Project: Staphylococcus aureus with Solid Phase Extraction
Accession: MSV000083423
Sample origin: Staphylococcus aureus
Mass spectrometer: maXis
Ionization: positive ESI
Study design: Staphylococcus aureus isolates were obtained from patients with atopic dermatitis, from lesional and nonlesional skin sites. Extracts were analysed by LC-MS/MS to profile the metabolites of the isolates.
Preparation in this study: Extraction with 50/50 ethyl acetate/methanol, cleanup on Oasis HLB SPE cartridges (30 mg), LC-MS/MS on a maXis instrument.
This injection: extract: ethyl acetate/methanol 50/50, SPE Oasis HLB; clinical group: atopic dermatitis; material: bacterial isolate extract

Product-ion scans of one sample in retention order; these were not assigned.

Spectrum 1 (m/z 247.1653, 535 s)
206.1401 11
165.1129 16
124.1142 4
124.0849 100

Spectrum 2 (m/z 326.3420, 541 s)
326.3437 100
308.3294 15
285.2879 12
274.0291 13
263.8857 7
261.8854 14
251.0843 12
163.0627 15
148.9306 14

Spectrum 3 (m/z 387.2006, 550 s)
387.2001 100
385.1567 14
183.0728 16
123.0016 18

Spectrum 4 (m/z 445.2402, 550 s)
443.2972 34
386.0365 80
361.0191 78
360.0363 100
343.3349 72
342.2127 88
167.0311 32
107.9640 74

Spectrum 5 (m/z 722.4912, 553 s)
685.4416 28
685.3633 4
665.4777 13
664.4582 35
663.4534 100
663.3766 6
608.3954 18
607.3918 27
607.3303 5
553.3282 7
552.3247 14
551.3282 38
496.2699 15
495.2659 59
440.1932 8
439.2032 38
384.1427 7
383.1329 19
327.0793 28
322.2267 6
307.1096 6
251.0418 8
151.0491 5

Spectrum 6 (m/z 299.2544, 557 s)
299.2512 100
243.2253 15
99.0842 6
97.0640 15

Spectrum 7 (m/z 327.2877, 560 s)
327.2871 100
325.2611 11
284.9200 11
271.2657 7
268.2870 8
268.0481 9
169.1583 8
149.1266 8
96.0781 6

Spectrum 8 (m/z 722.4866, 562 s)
685.4438 42
665.4880 28
664.5215 12
664.4558 85
663.4516 100
663.0052 14
608.3854 17
607.3939 63
552.3296 64
551.4955 12
551.3237 37
550.3512 15
538.4818 13
496.2689 22
495.2635 32
439.1851 29
409.2055 14
387.0369 12
383.1445 35
334.1725 12
329.1573 12
328.3162 17
327.0721 27
311.1009 22
307.2631 23
269.1239 12
251.0454 12
215.1773 11

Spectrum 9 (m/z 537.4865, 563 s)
537.4864 100
535.2408 12
497.2788 8
496.3131 4
490.8203 7
476.2877 9
465.0288 9
443.7751 12
442.2250 11
363.1463 18
346.1446 10
317.3223 9
299.3037 11
283.2706 6
282.2784 16
281.3040 8
273.1413 15
221.2209 11
95.0810 12

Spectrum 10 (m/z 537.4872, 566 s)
537.4872 100
535.1634 6
489.8017 6
468.2227 7
354.7886 6
332.8245 6
300.3146 10
299.3036 9
297.0612 7
283.2850 11
282.2801 40
281.2925 5
281.0970 6
279.1241 12
273.0782 5
267.1239 6
254.2486 8
226.2195 9
209.1314 7
203.1013 3
177.1097 8
109.0976 10

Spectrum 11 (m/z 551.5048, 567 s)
551.5089 100
549.1491 12
511.1945 5
505.0822 10
490.7161 16
438.2600 13
422.0435 16
407.3232 12
383.2938 8
383.1356 10
321.0620 20
311.2967 22
311.1634 13
296.3114 10
282.2666 5
280.2622 15
243.2233 20
235.2325 12
185.8556 16

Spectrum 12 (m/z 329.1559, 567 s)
329.1571 100
283.9197 14
270.2805 8
263.9138 5
112.0177 17

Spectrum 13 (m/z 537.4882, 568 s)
535.3073 46
511.1772 21
499.2959 24
489.7773 33
476.3063 21
370.1527 46
369.1552 25
363.2288 43
345.3127 31
300.3205 27
299.2871 26
285.2923 26
283.2820 20
282.2798 100
281.2952 36
269.1330 29
251.0470 38
239.0822 18
188.8528 34
177.0544 27
163.0715 32
137.1318 23
119.0383 17
112.1194 31
109.0720 25
99.1202 29
98.1015 25
95.0847 26

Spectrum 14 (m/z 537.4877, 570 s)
537.4821 100
535.2891 2
523.4820 6
522.7572 5
500.0220 3
493.3565 4
489.7852 6
478.2882 8
368.2346 2
364.7297 5
342.1952 5
336.8207 5
327.2039 3
307.1019 4
300.3097 6
299.3010 6
293.8571 4
293.6792 3
290.7090 2
283.2777 6
282.2791 26
281.2964 10
277.1584 4
233.1671 6
212.2100 9
190.9021 6
109.0962 7
95.0830 4

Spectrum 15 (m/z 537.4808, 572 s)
537.4849 100
535.7850 6
535.6071 6
534.2338 9
533.0188 6
497.2919 5
489.8158 10
415.8039 5
381.7707 6
367.0160 6
364.9411 12
307.1123 7
283.2772 11
282.2902 16
254.0481 10
252.0954 11
221.2237 11
215.7847 9
109.1005 8
96.0863 3
95.0859 11

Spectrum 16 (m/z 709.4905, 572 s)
552.4695 4
551.4951 18
538.4857 40
537.8342 4
537.4909 100
503.3077 5
475.1909 5
435.2566 6
424.1953 6
400.1584 7
371.9253 5
347.2242 6
327.2760 7
314.2791 6
300.2706 6
239.2326 10
236.2419 4
233.1720 5
230.0440 6
221.2293 6
109.0990 6
97.1039 12
81.0716 6

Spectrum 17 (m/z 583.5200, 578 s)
581.3534 11
581.2711 6
579.5292 5
567.5242 16
567.4728 10
566.5165 20
566.2452 6
565.5225 60
565.4583 10
512.9391 5
496.0851 9
419.3896 6
413.1024 5
399.1547 5
342.3030 10
341.3015 100
327.2870 6
301.2505 6
300.2572 17
299.2559 83
299.2066 11
297.2943 10
285.2429 10
285.2268 9
279.0079 6
267.2463 13
246.8703 5
215.1864 8

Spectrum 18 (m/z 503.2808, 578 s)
503.2802 100
501.4267 16
501.3432 9
460.9964 11
457.2586 14
426.1711 13
408.8286 13
397.9871 16
381.2158 19
333.2038 9
301.1527 17
273.1845 17

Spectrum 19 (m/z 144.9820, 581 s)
144.9787 100
131.9595 21
121.9647 78

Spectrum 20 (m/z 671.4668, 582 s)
671.4617 100
668.4216 12
655.4892 11
647.3679 6
631.3947 6
631.0449 5
629.3813 20
628.9386 8
627.4629 10
609.4062 12
585.3837 14
574.4709 5
573.4677 26
553.3065 15
552.5084 16
552.3878 13
551.4857 32
543.9352 7
452.0194 12
419.2088 9
413.1506 8
405.0521 14
384.1630 14
332.2541 11
284.9959 12
261.1818 12
233.1713 10

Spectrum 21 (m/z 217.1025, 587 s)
217.1044 100
176.9301 15
174.9563 14
159.9673 17

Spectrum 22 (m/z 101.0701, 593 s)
101.2779 3
101.0704 100
101.0251 4
100.1089 34

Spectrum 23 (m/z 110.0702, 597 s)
110.0674 100
106.9604 30
106.0162 87
100.0194 61
99.9494 34
98.9587 39
98.0070 67
97.9559 19
97.0128 49
96.9133 40
87.9965 44

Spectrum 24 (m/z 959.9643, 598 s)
959.9617 100
958.0293 4
930.5106 1
883.4348 2
853.9390 2
724.5385 3
683.5430 3
621.7140 7
580.2910 4
548.2255 4
485.1442 4
459.0943 3
440.7653 5
394.8344 3
365.8344 2

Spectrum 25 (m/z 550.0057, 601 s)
526.9727 39
518.9917 45
508.9830 54
508.5762 28
508.4437 59
477.7805 41
453.9477 31
411.9335 30
389.9351 37
371.9723 37
350.9662 30
342.8539 34
321.9145 31
321.8692 37
304.9370 37
290.9190 31
265.9252 48
250.9385 28
248.9074 38
235.9827 38
231.9197 49
229.9256 30
228.9050 31
193.9561 29
165.9451 29
153.9927 33
133.9751 85
115.9588 100
